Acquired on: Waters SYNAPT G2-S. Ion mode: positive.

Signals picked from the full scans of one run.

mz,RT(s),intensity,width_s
158.012,407,1.5e2,16
102.968,408,1.7e2,8
98.962,410,1.0e2,7
157.043,411,1.1e2,23
187.127,413,1.3e2,5
149.024,415,2.5e2,12
459.279,415,2.7e2,3
451.122,416,2.8e2,5
758.197,416,2.2e2,5
380.116,416,1.8e2,24
83.999,417,2.0e2,8
451.128,418,3.5e2,5
261.127,418,2.3e2,10
481.260,418,1.2e2,10
210.113,418,9.8e1,6
125.026,420,2.2e2,12
362.252,420,1.7e2,3
281.098,420,1.3e2,5
139.125,420,1.2e2,14
432.276,421,2.3e2,9
172.943,421,2.1e2,14
769.126,421,1.4e2,18
182.154,422,1.6e2,4
507.999,423,1.9e2,4
454.611,424,1.8e2,7
420.084,424,1.5e2,8
838.168,425,3.4e2,6
429.038,425,2.4e2,6
126.022,425,1.6e2,8
122.062,425,1.1e2,7
159.062,428,1.1e2,6
403.536,428,2.7e2,5
908.215,428,2.2e2,5
170.128,428,2.2e2,8
521.330,428,2.0e2,9
488.624,429,2.0e2,8
480.344,429,1.1e2,4
409.115,430,2.2e2,3
154.977,430,7.0e1,8
366.140,430,1.0e2,12
525.287,431,1.3e2,5
197.127,431,2.0e2,4
199.178,431,1.1e2,6
384.561,432,2.6e2,11
520.329,433,3.3e2,16
908.193,433,1.2e2,16
339.227,433,1.1e2,6
128.954,433,3.5e2,4
301.078,433,2.4e2,7
212.163,433,1.5e2,3
989.448,433,1.2e2,3
153.139,434,9.0e1,6
99.979,435,1.9e2,17
455.102,435,1.2e2,10
170.096,435,2.4e2,4
217.105,436,1.3e2,9
252.158,436,1.2e2,5
129.103,436,1.1e2,7
149.024,437,1.7e2,9
261.131,437,1.7e2,4
59.061,437,1.0e2,10
104.993,437,8.9e1,9
170.130,438,2.9e2,11
565.361,438,1.9e2,18
503.305,438,1.4e2,11
382.268,440,1.2e2,8
124.088,441,1.5e2,7
197.127,441,1.5e2,5
419.583,442,2.4e2,12
838.164,442,1.9e2,9
102.968,443,2.0e2,11
403.534,444,2.2e2,2
433.115,444,2.1e2,12
323.080,444,1.4e2,4
281.098,444,1.8e2,6
433.599,444,1.2e2,6
219.056,444,1.0e2,5
158.012,445,1.6e2,6
385.066,445,1.7e2,5
125.025,445,1.5e2,5
415.231,446,2.8e2,4
102.970,447,1.2e2,4
609.390,447,2.0e2,5
403.540,448,2.2e2,5
132.102,448,1.4e2,7
418.112,449,3.3e2,9
1006.483,449,2.8e2,4
126.023,449,1.8e2,4
275.047,449,1.5e2,6
139.124,449,2.5e2,6
149.023,449,2.3e2,9
261.125,449,2.1e2,4
415.210,449,1.5e2,10
652.413,450,2.6e2,8
433.597,450,2.4e2,6
159.059,450,1.9e2,5
379.601,450,2.8e2,10
214.954,450,2.7e2,12
758.208,450,2.7e2,10
1007.158,453,2.9e2,7
850.224,453,1.3e2,5
1000.491,454,2.7e2,8
229.102,454,1.5e2,8
273.167,455,2.9e2,5
150.114,455,2.7e2,7
768.131,456,2.4e2,4
561.209,457,2.7e2,4
217.106,457,1.8e2,4
784.482,457,2.5e2,5
508.000,457,1.5e2,9
828.519,459,1.9e2,8
149.024,460,1.7e2,8
592.350,463,1.6e2,8
199.180,465,2.4e2,6
180.175,466,2.8e2,4
768.109,466,1.9e2,9
769.121,467,2.0e2,8
384.564,469,2.9e2,12
1079.511,470,2.0e2,5
100.112,470,3.2e2,11
128.954,470,3.0e2,15
214.954,471,2.2e2,7
227.213,472,2.7e2,5
759.231,476,2.8e2,6
111.094,476,2.7e2,6
214.954,476,2.4e2,9
611.302,480,2.8e2,7
365.106,487,2.4e2,7
413.197,491,2.8e2,5
1114.769,494,3.5e2,5
124.024,574,3.4e2,14
385.066,583,2.6e2,5
399.217,589,2.9e2,9
136.062,594,3.5e2,17
683.491,598,3.2e2,17
925.518,602,2.1e2,16
150.113,605,3.0e2,32
226.218,607,2.6e2,25
242.239,613,2.4e2,23
159.058,613,2.3e2,58
183.112,613,2.1e2,27
82.998,613,1.9e2,27
577.514,614,2.9e2,18
668.522,620,2.8e2,19
376.259,622,2.5e2,12
369.244,629,3.4e2,10
1026.323,629,2.7e2,12
812.082,629,1.4e2,10
136.062,630,3.3e2,61
256.964,630,1.6e2,14
838.560,630,1.6e2,12
177.129,632,1.8e2,12
469.350,633,2.6e2,14
293.210,633,2.2e2,29
342.311,633,1.7e2,12
509.347,633,1.7e2,15
339.229,634,2.7e2,19
183.111,634,2.3e2,10
170.129,635,3.6e2,14
888.553,635,2.8e2,6
124.087,637,2.0e2,45
509.341,637,2.0e2,11
254.249,638,3.2e2,11
59.060,638,2.4e2,16
199.180,638,2.0e2,9
413.265,639,2.1e2,8
385.240,640,3.2e2,12
513.238,640,1.3e2,11
267.267,641,2.2e2,16
812.088,641,1.5e2,18
284.334,642,3.2e2,7
541.334,643,1.6e2,5
925.526,644,1.8e2,11
295.227,644,1.4e2,8
659.495,644,1.3e2,12
369.241,648,2.7e2,27
149.024,648,2.5e2,31
342.308,648,1.7e2,12
1034.386,651,3.6e2,25
489.664,651,3.3e2,44
838.548,651,3.2e2,16
510.685,651,3.2e2,15
583.321,651,2.3e2,14
381.246,651,2.3e2,15
321.243,651,1.9e2,18
285.287,653,2.5e2,12
979.320,653,1.7e2,15
376.261,653,1.5e2,10
1005.349,654,2.8e2,18
685.502,654,2.4e2,46
565.311,654,1.8e2,33
411.278,656,2.6e2,16
391.341,656,2.2e2,12
395.288,656,1.8e2,28
344.298,658,2.0e2,25
1035.387,658,1.8e2,34
308.207,660,2.9e2,22
669.529,660,2.6e2,25
646.790,660,1.8e2,18
601.518,663,2.3e2,24
770.119,665,3.2e2,25
860.536,665,1.6e2,19
567.232,667,3.3e2,24
769.115,667,2.9e2,17
1032.361,667,2.2e2,35
319.226,667,2.1e2,20
912.549,667,1.7e2,25
175.133,668,3.4e2,22
118.065,668,2.0e2,23
628.499,668,2.0e2,11
395.283,668,1.5e2,18
366.280,670,3.5e2,27
888.553,672,2.4e2,15
335.222,672,2.3e2,20
517.686,672,1.8e2,26
858.526,676,3.3e2,26
620.776,676,2.2e2,17
327.230,676,1.9e2,25
410.028,676,1.3e2,20
523.264,678,3.5e2,25
395.317,678,2.7e2,17
124.087,678,2.0e2,49
282.278,678,1.7e2,23
790.093,678,1.4e2,26
836.144,678,1.0e2,10
627.492,680,1.7e2,38
655.559,680,1.7e2,11
947.487,682,2.5e2,15
1054.343,684,3.1e2,33
859.526,684,3.0e2,52
523.256,684,2.6e2,20
523.354,684,1.7e2,17
103.076,685,2.8e2,39
343.230,685,2.5e2,39
339.229,689,2.5e2,26
540.441,689,2.2e2,15
236.167,689,1.8e2,28
905.594,691,1.9e2,22
567.311,691,1.8e2,26
258.279,693,3.6e2,24
327.077,693,2.9e2,16
688.155,693,2.6e2,30
445.220,693,2.6e2,19
313.273,693,1.8e2,19
539.347,695,3.1e2,17
1042.357,699,2.9e2,24
321.242,699,2.7e2,30
739.533,699,2.7e2,21
399.178,699,2.2e2,16
620.777,702,2.6e2,15
265.251,702,2.2e2,24
412.307,704,2.5e2,22
560.377,704,2.4e2,13
628.806,704,1.7e2,15
437.317,704,1.6e2,19
403.320,706,3.2e2,49
371.165,706,3.0e2,30
408.367,706,2.9e2,15
576.506,706,2.6e2,11
383.334,706,2.5e2,15
1064.324,706,1.9e2,11
515.351,708,2.8e2,14
339.226,708,2.4e2,34
159.059,708,2.0e2,13
628.375,708,2.0e2,11
245.225,710,3.3e2,16
646.793,710,3.3e2,26
583.300,710,3.2e2,9
850.502,710,2.4e2,24
89.060,710,2.2e2,43
284.265,710,1.6e2,13
452.393,713,3.1e2,26
980.588,713,2.6e2,13
495.248,713,2.1e2,21
1023.374,713,2.0e2,11
280.235,713,1.9e2,13
627.431,713,1.8e2,11
226.220,713,1.8e2,26
364.338,713,1.5e2,20
391.320,715,3.1e2,21
124.965,715,2.9e2,36
619.309,715,2.7e2,29
200.201,715,2.1e2,43
419.313,717,3.5e2,32
874.493,717,2.7e2,13
628.657,717,1.9e2,20
655.379,717,1.8e2,15
628.707,717,1.6e2,13
540.450,719,3.5e2,38
645.333,719,2.5e2,8
936.546,719,2.1e2,21
523.354,723,3.2e2,28
937.571,723,2.9e2,38
628.744,723,2.7e2,19
768.134,723,2.2e2,17
163.077,726,3.5e2,15
627.318,726,3.5e2,17
627.476,728,3.6e2,17
344.297,728,3.2e2,17
118.066,728,2.9e2,17
372.347,728,2.6e2,11
519.193,728,2.5e2,11
612.355,728,2.3e2,13
949.502,728,2.0e2,21
644.317,730,3.1e2,38
395.317,730,2.9e2,30
473.322,730,2.7e2,17
1024.618,730,2.4e2,30
259.254,730,1.6e2,11
617.297,732,3.5e2,42
628.605,732,3.2e2,25
399.274,732,3.0e2,32
935.554,732,2.9e2,51
98.984,732,2.8e2,40
599.284,732,2.5e2,17
329.317,734,3.5e2,25
1056.366,734,3.4e2,23
493.384,734,3.1e2,25
400.363,734,3.0e2,17
136.062,734,2.9e2,33
355.222,734,2.8e2,27
482.387,734,2.5e2,19
871.545,734,2.3e2,13
383.279,736,2.6e2,29
614.519,736,2.5e2,25
716.436,736,2.2e2,23
265.253,736,2.0e2,29
350.253,740,3.3e2,38
537.317,740,2.7e2,27
577.301,740,2.7e2,21
626.304,740,2.5e2,19
928.709,740,2.5e2,27
293.209,740,2.0e2,11
628.393,742,3.5e2,15
628.262,742,2.5e2,19
702.500,742,2.4e2,21
629.488,742,2.0e2,21
907.528,744,3.4e2,23
948.501,744,2.7e2,11
383.312,744,2.5e2,11
641.548,744,2.2e2,19
523.360,746,3.2e2,15
629.667,746,3.1e2,21
91.055,746,2.9e2,34
628.280,746,2.9e2,19
459.308,746,2.8e2,25
875.503,746,2.2e2,23
613.524,748,2.7e2,15
373.309,750,3.1e2,21
627.668,750,2.7e2,30
488.359,750,2.3e2,21
629.449,753,3.4e2,19
170.129,753,3.0e2,19
722.507,753,2.8e2,30
414.295,753,2.6e2,25
627.393,753,2.4e2,21
658.472,753,2.0e2,17
322.311,755,3.5e2,29
600.506,755,3.2e2,23
643.308,755,3.2e2,32
330.254,755,2.9e2,53
871.601,755,2.8e2,13
325.218,755,2.6e2,27
397.296,757,3.4e2,29
627.930,757,3.3e2,21
524.372,757,3.3e2,46
630.621,757,2.4e2,18
763.527,757,2.4e2,32
628.143,757,2.2e2,15
627.466,759,3.6e2,19
678.478,759,3.6e2,25
629.578,759,3.6e2,31
151.098,759,3.2e2,19
628.357,759,3.0e2,38
628.980,759,2.9e2,31
228.231,759,2.8e2,13
629.751,759,2.7e2,15
945.784,759,2.7e2,31
479.371,759,2.4e2,15
590.522,761,3.4e2,61
713.510,761,3.4e2,52
627.713,761,3.1e2,17
95.086,761,2.8e2,44
573.488,764,3.5e2,31
628.925,764,3.4e2,32
604.599,764,3.1e2,33
602.587,764,3.1e2,34
281.247,764,2.9e2,31
631.487,764,2.8e2,13
951.535,766,3.5e2,40
627.755,766,3.1e2,32
598.488,766,3.1e2,42
778.598,766,2.6e2,15
724.606,766,2.4e2,13
627.874,768,3.5e2,25
911.731,768,3.1e2,40
906.771,768,3.0e2,18
519.406,768,2.8e2,25
863.566,768,2.7e2,13
629.075,770,3.6e2,23
